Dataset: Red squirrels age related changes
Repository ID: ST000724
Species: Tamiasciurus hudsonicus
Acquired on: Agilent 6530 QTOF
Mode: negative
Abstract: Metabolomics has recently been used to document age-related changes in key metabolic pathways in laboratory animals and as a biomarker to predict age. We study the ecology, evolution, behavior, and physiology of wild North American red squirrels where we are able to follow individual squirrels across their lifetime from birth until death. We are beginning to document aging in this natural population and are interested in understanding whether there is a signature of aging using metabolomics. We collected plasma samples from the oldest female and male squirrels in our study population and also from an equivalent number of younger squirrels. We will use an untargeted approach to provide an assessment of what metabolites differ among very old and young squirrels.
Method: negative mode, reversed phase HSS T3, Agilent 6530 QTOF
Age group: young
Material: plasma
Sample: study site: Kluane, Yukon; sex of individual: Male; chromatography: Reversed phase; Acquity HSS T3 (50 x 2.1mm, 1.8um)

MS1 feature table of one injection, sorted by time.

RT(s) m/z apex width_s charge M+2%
1524 675.476 2.3e3 4 1 45
1524 888.574 1.3e3 7 1 -
1525 685.504 4.3e3 4 1 -
1525 715.575 3.5e3 4 1 19
1525 942.554 2.9e3 18 1 -
1525 796.589 1.3e3 6 - -
1526 762.538 1.9e3 5 1 -
1526 861.562 1.3e3 16 - -
1526 702.544 3.0e3 5 1 -
1526 872.599 2.2e3 6 - -
1526 103.937 1.3e3 9 - -
1526 738.531 1.2e3 7 1 -
1527 147.927 2.4e3 9 - -
1527 948.594 4.6e3 6 1 23
1527 636.557 4.3e3 5 1 -
1527 870.582 3.9e3 5 - -
1527 626.527 1.3e3 5 1 54
1528 838.596 4.9e3 6 1 -
1529 102.939 1.8e3 7 - -
1530 850.472 2.3e3 5 1 27
1530 136.891 1.3e3 4 - -
1531 851.470 1.3e3 6 1 -
1531 868.607 5.8e3 6 1 -
1531 612.558 2.7e3 5 1 16
1531 886.527 1.5e3 6 - -
1532 602.528 1.8e3 5 1 53
1532 936.586 1.3e3 5 1 -
1532 864.599 2.1e3 4 1 -
1532 780.556 1.2e3 5 - -
1533 874.578 3.2e3 6 - -
1533 796.562 2.6e3 4 - -
1534 814.598 2.6e3 6 1 -
1534 348.949 1.4e3 6 - -
1534 656.583 7.2e3 6 1 12
1534 836.605 1.5e3 5 - -
1534 883.605 1.3e3 5 - -
1534 888.563 1.3e3 10 - -
1535 646.554 6.8e3 5 1 36
1535 742.530 5.1e3 4 1 30
1535 912.591 3.7e3 6 1 -
1535 136.893 2.2e3 9 - -
1535 784.505 2.1e3 5 1 44
1535 826.475 1.8e3 6 1 -
1535 930.536 1.5e3 7 1 -
1536 834.576 2.7e3 4 1 -
1536 862.525 2.4e3 5 1 -
1536 153.869 2.4e3 9 - -
1536 980.576 1.4e3 6 - -
1537 847.592 2.8e3 5 - -
1538 173.958 5.0e3 3 - -
1538 165.895 3.0e3 13 - -
1538 362.945 2.9e3 11 1 -
1538 859.590 1.8e3 3 - -
1538 993.578 1.4e3 8 1 -
1538 155.866 1.3e3 9 - -
1538 916.563 1.3e3 14 - -
1538 215.956 1.2e3 6 - -
1538 242.943 1.4e3 30 - -
1538 207.924 1.3e3 11 - -
1539 203.972 2.5e3 14 - -
1539 348.952 1.6e3 3 - -
1539 908.600 4.9e3 4 1 21
1539 976.583 1.8e3 4 1 -
1539 898.578 1.7e3 6 - -
1539 888.554 1.4e3 4 1 -
1540 614.529 4.0e3 5 1 46
1540 926.568 1.7e3 2 - -
1541 624.558 5.0e3 5 1 14
1541 829.642 2.4e3 6 - -
1541 102.943 1.7e3 11 - -
1541 820.551 4.4e3 5 1 -
1542 147.927 2.2e3 9 - -
1542 661.505 1.9e3 6 1 -
1542 852.487 1.2e3 5 1 -
1542 788.559 1.4e3 4 1 44
1543 134.864 1.7e3 4 - -
1543 918.554 4.4e3 12 1 29
1543 103.938 1.7e3 7 - -
1543 806.586 1.6e3 7 - -
1543 136.890 1.5e3 4 - -
1543 888.564 1.2e3 17 - -
1544 967.003 2.2e3 96 - -
1544 990.752 1.9e3 6 1 27
1544 85.947 1.5e3 17 - -
1544 714.543 1.4e3 5 1 -
1544 764.553 1.3e3 9 1 77
1545 159.947 2.2e3 34 - -
1545 812.542 1.8e3 7 1 22
1545 904.540 1.4e3 12 1 33
1545 882.623 6.8e3 7 1 -
1545 164.923 1.3e3 5 - -
1546 794.569 3.2e3 5 1 -
1546 767.600 1.7e3 2 - -
1546 131.045 1.6e3 6 - -
1546 859.535 1.3e3 8 - -
1546 885.590 1.2e3 11 - -
1546 828.488 1.7e3 6 1 -
1546 885.602 1.3e3 3 - -
1547 796.552 5.4e3 6 1 14
1547 884.611 2.3e3 11 - -
1547 950.606 1.3e3 9 - -
1548 890.566 3.1e3 16 1 47
1548 864.538 1.3e3 4 - -
1549 968.581 3.9e3 11 1 -
1549 958.555 1.6e3 10 1 53
1549 173.957 4.8e3 27 - -
1549 962.564 1.6e3 14 - -
1549 847.625 1.3e3 6 - -
1549 805.638 1.3e3 6 - -
1549 941.605 1.2e3 6 - -
1550 845.632 2.1e3 6 - -
1550 923.648 2.7e3 6 1 27
1550 131.047 2.0e3 21 - -
1551 363.946 1.2e3 25 - -
1552 778.574 1.7e3 8 - -
1553 864.607 1.5e3 4 1 -
1554 830.594 2.2e3 25 - -
1554 854.585 1.3e3 8 - -
1555 776.560 4.9e3 6 1 -
1555 395.389 2.0e3 6 1 -
1555 885.622 1.8e3 5 1 -
1555 844.560 1.5e3 5 - -
1556 817.640 5.0e3 7 1 19
1556 102.941 2.5e3 9 - -
1556 807.611 1.3e3 8 1 43
1556 195.811 1.2e3 12 - -
1557 627.476 5.9e3 5 1 48
1557 102.934 2.3e3 4 - -
1557 637.505 1.6e3 6 1 -
1558 870.628 1.8e3 9 - -
1558 164.922 1.9e3 24 - -
1558 201.889 1.3e3 24 - -
1559 848.595 6.0e3 12 1 -
1559 340.204 1.4e3 60 - -
1559 994.597 3.7e3 13 1 24
1560 916.582 3.0e3 14 1 -
1560 861.622 1.6e3 6 - -
1560 988.579 1.4e3 10 1 -
1560 428.187 1.3e3 23 - -
1560 944.570 2.5e3 12 1 33
1560 984.567 1.8e3 14 1 64
1560 160.842 1.2e3 19 - -
1561 362.946 3.4e3 23 - -
1561 882.623 4.9e3 6 1 21
1561 197.808 1.6e3 20 - -
1561 770.570 1.2e3 13 1 -
1562 950.608 1.6e3 6 1 -
1562 872.593 1.4e3 7 1 39
1563 195.815 1.5e3 4 - -
1563 690.580 1.3e3 7 1 51
1563 184.910 1.2e3 18 - -
1563 303.901 1.2e3 7 - -
1563 843.653 2.4e3 7 1 23
1563 348.952 1.9e3 25 - -
1563 201.887 1.4e3 9 - -
1563 786.555 1.3e3 7 1 26
1563 209.920 1.2e3 15 - -
1564 207.923 2.9e3 57 - -
1564 677.493 2.0e3 6 1 38
1565 192.928 2.1e3 75 - -
1565 352.917 1.6e3 55 - -
1565 195.812 1.3e3 6 - -
1565 888.571 1.2e3 27 - -
1566 221.904 1.4e3 18 - -
1566 866.626 1.2e3 9 1 -
1566 756.548 4.7e3 7 1 20
1566 660.571 3.1e3 6 1 49
1566 670.598 1.7e3 6 1 -
1566 846.613 1.5e3 6 1 -
1566 842.627 1.4e3 11 - -
1567 159.948 2.2e3 7 - -
1567 818.628 2.1e3 6 1 -
1567 914.600 2.0e3 7 1 -
1567 828.651 1.6e3 5 - -
1568 102.939 3.1e3 5 - -
1568 278.877 1.2e3 12 - -
1568 135.898 1.2e3 11 - -
1568 778.575 3.5e3 6 1 18
1568 846.595 1.4e3 3 - -
1569 102.954 2.3e3 7 - -
1569 908.634 1.3e3 7 1 60
1571 339.200 5.7e3 74 - -
1571 754.574 2.5e3 10 1 -
1572 663.521 6.2e3 5 1 13
1572 230.874 1.2e3 8 - -
1572 717.439 1.7e3 7 1 35
1573 792.608 1.5e3 7 1 -
1574 816.611 1.2e3 12 - -
1575 846.624 4.3e3 8 1 31
1575 796.552 2.5e3 6 - -
1575 844.653 2.0e3 7 - -
1576 728.560 7.2e3 6 1 17
1576 159.946 1.7e3 7 - -
1576 201.887 1.5e3 12 - -
1576 864.541 1.2e3 7 1 -
1577 797.556 1.5e3 6 1 -
1577 836.591 1.3e3 7 - -
1578 184.907 1.4e3 18 - -
1578 138.895 2.0e3 16 - -
1578 174.880 1.2e3 14 - -
1579 289.919 1.8e3 27 - -
1580 164.925 1.9e3 5 - -
1582 102.954 2.4e3 10 - -
1582 284.878 1.6e3 13 - -
1582 278.875 1.5e3 10 - -
1583 102.933 3.2e3 10 - -
1583 230.871 2.2e3 12 - -
1583 259.871 1.5e3 12 - -
1583 200.859 2.2e3 14 - -
1584 183.856 1.3e3 15 - -
1585 201.889 1.4e3 6 - -
1585 138.895 1.6e3 28 - -
1586 197.808 1.2e3 21 - -
1586 221.903 1.2e3 28 - -
1587 887.594 1.4e3 7 - -
1588 818.628 5.4e3 8 1 17
1588 173.958 4.2e3 18 - -
1588 886.618 1.9e3 9 - -
1588 808.598 1.2e3 7 - -
1589 967.635 3.4e3 8 1 23
1589 889.618 3.0e3 7 1 48
1589 821.632 6.6e3 7 1 49
1589 917.605 3.3e3 8 1 25
1589 218.955 2.3e3 36 - -
1589 957.604 1.8e3 8 1 51
1589 961.615 1.2e3 7 1 -
1590 798.563 2.7e3 6 1 -
1590 859.539 1.2e3 16 1 -
1590 985.591 1.2e3 8 1 -
1590 780.590 1.7e3 7 1 22
1591 159.946 2.0e3 21 - -
1592 182.900 1.5e3 66 - -
1592 184.908 1.4e3 20 - -
1593 278.876 1.5e3 23 - -
1594 654.559 1.2e3 6 1 52
1595 834.624 5.2e3 8 1 19
1596 348.948 1.5e3 4 - -
1596 824.600 1.4e3 6 1 -
1596 173.926 6.8e3 18 - -
1596 902.611 1.8e3 8 - -
1597 847.646 6.3e3 7 1 46
1597 943.622 2.8e3 7 1 40
1597 679.508 1.3e3 11 1 43
1597 703.509 1.2e3 6 - -
1597 993.652 3.2e3 8 1 31
1597 915.633 3.1e3 8 1 49
1597 983.622 2.0e3 8 1 -
1597 640.589 1.7e3 6 1 -
1597 987.629 1.3e3 8 1 -
1598 630.560 3.2e3 6 1 43
1598 726.535 2.9e3 6 1 22
1600 164.920 1.9e3 7 - -
1600 303.898 1.6e3 61 - -
1600 348.955 1.2e3 6 - -
1601 102.941 3.2e3 4 - -
1602 971.660 2.4e3 6 1 -
1602 149.918 1.5e3 16 - -
1602 674.587 6.4e3 8 1 46
1602 872.637 1.3e3 5 - -
1602 113.988 1.2e3 6 - -
1603 684.616 3.3e3 7 1 -
1603 776.550 2.0e3 6 1 27
1604 102.934 3.5e3 9 - -
1604 159.949 1.4e3 8 - -
1605 479.320 1.5e3 30 - -
1605 174.882 1.2e3 7 - -
1606 629.492 5.1e3 6 1 46
1607 188.902 1.8e3 13 - -
1607 639.520 1.3e3 6 1 -
1607 278.875 1.5e3 43 - -
1608 928.625 2.2e3 13 1 -
1608 289.918 1.9e3 49 - -
1609 860.638 5.9e3 11 1 17
1609 184.910 1.4e3 8 - -
1609 738.533 3.6e3 8 1 22
1610 642.560 3.4e3 7 1 44
1610 850.614 1.4e3 11 1 54
1610 652.585 1.2e3 4 1 -
1611 102.954 2.6e3 9 - -
1612 847.633 1.2e3 8 - -
1613 700.603 2.8e3 6 1 42
1613 201.887 1.7e3 18 - -
1614 796.578 6.5e3 6 1 24
1614 138.894 1.7e3 14 - -
1614 710.633 1.2e3 6 1 -
1615 887.566 1.2e3 45 - -
1616 102.939 3.2e3 9 - -
1616 862.651 1.4e3 11 1 39
1618 756.592 1.2e3 7 1 -
1619 259.872 1.3e3 25 - -
1620 599.320 4.5e3 51 - -
1620 284.877 1.9e3 21 - -
1621 249.844 1.3e3 26 - -
1621 199.850 1.4e3 25 - -
1622 860.638 1.2e3 4 - -
1623 164.924 1.8e3 15 - -
1624 719.457 1.2e3 6 1 -
1625 665.535 3.3e3 8 1 18
1626 188.903 1.7e3 33 - -
1626 184.907 1.3e3 29 - -
1626 782.370 1.2e3 7 1 -
1627 173.958 2.3e3 8 - -
1627 780.377 1.2e3 7 - -
1628 138.895 1.6e3 15 - -
1628 231.931 1.4e3 46 - -
1629 931.623 1.7e3 10 - -
1629 835.647 3.4e3 9 1 54
1629 903.635 2.2e3 8 1 39
1629 362.948 1.4e3 6 - -
1630 913.663 5.1e3 7 1 -
1630 981.651 2.2e3 9 1 -
1631 159.948 1.7e3 14 - -
1631 971.623 1.3e3 8 1 52
1633 201.885 1.4e3 27 - -
1636 259.874 1.2e3 4 - -
1638 164.923 1.8e3 17 - -
1639 102.953 2.2e3 2 - -
1639 910.656 2.1e3 8 1 25
1639 159.947 1.6e3 23 - -
1639 207.921 1.5e3 5 - -
1640 138.898 1.3e3 5 - -
1641 138.894 1.5e3 18 - -
1641 128.881 1.4e3 94 - -
1643 600.324 1.7e3 48 - -
1643 814.588 1.2e3 8 - -
1645 847.653 1.3e3 8 - -
1646 846.664 2.6e3 8 - -
1646 886.654 3.0e3 9 - -
1646 942.635 1.9e3 8 1 53
1646 856.687 1.7e3 8 1 25
1646 848.659 1.3e3 5 1 -
1647 284.878 1.9e3 44 - -
1647 688.602 6.2e3 7 1 48
1648 698.631 2.4e3 8 1 24
1648 242.943 1.2e3 33 - -
1648 887.644 1.7e3 8 - -
1650 249.843 1.5e3 35 - -
1651 283.264 1.2e3 39 - -
1651 132.869 1.3e3 21 - -
1652 102.940 3.7e3 17 - -
1654 750.557 1.2e3 8 1 -
1656 184.909 1.3e3 15 - -
1658 138.895 1.3e3 23 - -
1659 183.856 1.7e3 41 - -
1659 927.520 1.3e3 12 1 -
1665 230.871 2.6e3 44 - -
1666 692.621 3.3e3 6 1 16
1667 201.886 1.2e3 5 - -
1667 861.544 1.4e3 42 - -
1668 684.591 3.3e3 7 1 15
1669 164.922 1.9e3 25 - -
1669 174.882 1.3e3 26 - -
1669 259.871 1.6e3 44 - -
1669 132.870 1.4e3 15 - -
1673 102.941 3.6e3 7 - -
1673 541.270 1.6e3 38 - -
1676 218.955 1.4e3 11 - -
1677 927.678 6.2e3 9 1 19
1677 995.665 2.8e3 9 1 25
1677 850.666 2.3e3 9 - -
1677 159.946 2.0e3 7 - -
1677 203.973 1.3e3 9 - -
1677 231.931 1.3e3 15 - -
1677 646.238 1.2e3 10 - -
1678 945.637 1.8e3 9 1 -
1678 985.637 1.6e3 9 1 54
1678 173.929 5.7e3 88 - -
1678 917.650 2.7e3 8 1 44
1678 851.663 2.0e3 9 1 -
1678 201.887 1.6e3 23 - -
1679 849.663 4.4e3 8 - -
1679 102.943 2.8e3 6 - -
1680 138.898 1.5e3 6 - -
1680 164.920 1.7e3 15 - -
1680 231.930 1.2e3 13 - -
1681 362.946 1.2e3 11 - -
1681 102.944 2.7e3 4 - -
1681 138.894 1.5e3 33 - -
1681 197.809 1.2e3 35 - -
1682 207.836 2.5e3 178 - -
1682 132.873 1.4e3 4 - -
1683 159.947 1.6e3 39 - -
1685 184.907 1.2e3 19 - -
1686 102.954 2.8e3 11 - -
1688 249.843 1.3e3 23 - -
1689 102.933 3.3e3 11 - -
1689 284.878 1.6e3 32 - -
1689 164.921 1.6e3 5 - -
1691 149.918 1.2e3 23 - -
1691 754.566 3.0e3 7 1 24
1692 863.567 1.8e3 91 - -
1692 658.593 1.8e3 7 1 47
1692 201.884 1.4e3 18 - -
1695 137.896 1.2e3 12 - -
1698 230.872 2.2e3 44 - -
1698 242.943 1.4e3 60 - -
1699 712.647 2.2e3 8 1 -
1700 702.618 4.9e3 8 1 47
1700 102.934 3.3e3 10 - -
1704 102.954 2.5e3 10 - -
